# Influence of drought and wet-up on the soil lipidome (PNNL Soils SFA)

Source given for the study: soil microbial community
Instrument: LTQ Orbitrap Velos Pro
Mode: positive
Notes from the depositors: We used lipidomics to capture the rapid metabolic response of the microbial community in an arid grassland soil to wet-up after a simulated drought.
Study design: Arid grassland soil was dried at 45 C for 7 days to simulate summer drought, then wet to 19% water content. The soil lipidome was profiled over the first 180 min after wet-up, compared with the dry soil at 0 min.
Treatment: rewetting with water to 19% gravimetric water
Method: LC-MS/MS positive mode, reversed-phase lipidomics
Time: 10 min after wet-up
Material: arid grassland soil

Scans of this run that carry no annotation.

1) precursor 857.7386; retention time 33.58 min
ms2 <- data.frame(mz = c(840.740, 839.726, 593.533, 591.472, 590.570, 443.377, 441.349, 415.344),
  rel = c(4, 22, 13, 82, 6, 20, 100, 4))

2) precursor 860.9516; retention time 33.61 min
ms2 <- data.frame(mz = c(860.950, 843.943, 842.941, 357.391, 356.388, 352.393, 338.378, 328.357, 301.329, 300.325, 296.331, 282.315),
  rel = c(100, 3, 5, 3, 21, 5, 2, 3, 5, 43, 10, 4))

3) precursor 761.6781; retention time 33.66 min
ms2 <- data.frame(mz = c(743.554, 704.352, 703.680, 702.808, 685.719, 684.811, 667.704, 666.754),
  rel = c(11, 4, 100, 32, 41, 12, 30, 8))

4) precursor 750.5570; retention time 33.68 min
ms2 <- data.frame(mz = c(719.999, 699.592, 655.471, 607.399, 551.323, 495.264, 483.377, 468.134, 379.668, 361.029, 332.650, 216.230, 210.062, 196.218, 169.835, 165.091, 158.110, 109.100),
  rel = c(41, 42, 36, 79, 100, 60, 50, 30, 33, 36, 33, 28, 87, 28, 32, 41, 30, 71))

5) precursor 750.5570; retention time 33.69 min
ms2 <- data.frame(mz = c(741.379, 734.680, 733.586, 732.675, 731.828, 722.669, 721.933, 721.150, 720.206, 718.451, 714.589, 705.567, 704.652, 694.463, 692.486, 690.790, 689.735, 682.534, 681.432, 663.475, 649.658, 483.446),
  rel = c(10, 7, 31, 100, 32, 11, 8, 7, 8, 7, 11, 8, 7, 7, 17, 17, 7, 9, 9, 45, 6, 7))

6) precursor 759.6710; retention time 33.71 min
ms2 <- data.frame(mz = c(701.659, 683.641, 665.639),
  rel = c(100, 42, 30))

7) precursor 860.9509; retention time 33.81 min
ms2 <- data.frame(mz = c(860.950, 842.941, 356.388, 352.394, 338.378, 328.357, 301.329, 300.326, 296.331, 282.315),
  rel = c(100, 5, 18, 4, 2, 3, 2, 33, 8, 4))

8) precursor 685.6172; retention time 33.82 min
ms2 <- data.frame(mz = c(667.643, 649.632, 403.367, 401.352, 386.341, 384.326, 355.299, 301.293, 300.289, 283.282, 282.279, 265.269, 264.268, 105.069),
  rel = c(20, 11, 8, 10, 100, 61, 8, 7, 10, 15, 23, 7, 9, 9))

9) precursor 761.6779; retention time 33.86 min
ms2 <- data.frame(mz = c(743.636, 703.689, 702.642, 685.729, 684.794, 667.695, 666.821),
  rel = c(10, 100, 26, 41, 12, 25, 7))

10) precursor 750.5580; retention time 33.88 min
ms2 <- data.frame(mz = c(676.179, 607.389, 551.330, 495.269, 468.798, 361.913, 256.038, 230.091, 210.062, 184.073, 123.116, 102.128),
  rel = c(27, 57, 100, 45, 26, 26, 23, 31, 85, 34, 36, 35))

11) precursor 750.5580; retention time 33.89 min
ms2 <- data.frame(mz = c(742.053, 741.135, 733.581, 732.675, 731.870, 723.189, 722.159, 719.695, 718.425, 714.656, 706.661, 705.861, 694.612, 692.657, 691.888, 690.787, 682.456, 681.449, 663.559, 649.836, 609.511, 483.529),
  rel = c(10, 13, 30, 100, 40, 9, 13, 7, 10, 14, 14, 10, 8, 11, 7, 13, 12, 12, 45, 7, 7, 9))

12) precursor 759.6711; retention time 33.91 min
ms2 <- data.frame(mz = c(701.617, 683.608, 665.624),
  rel = c(100, 43, 30))
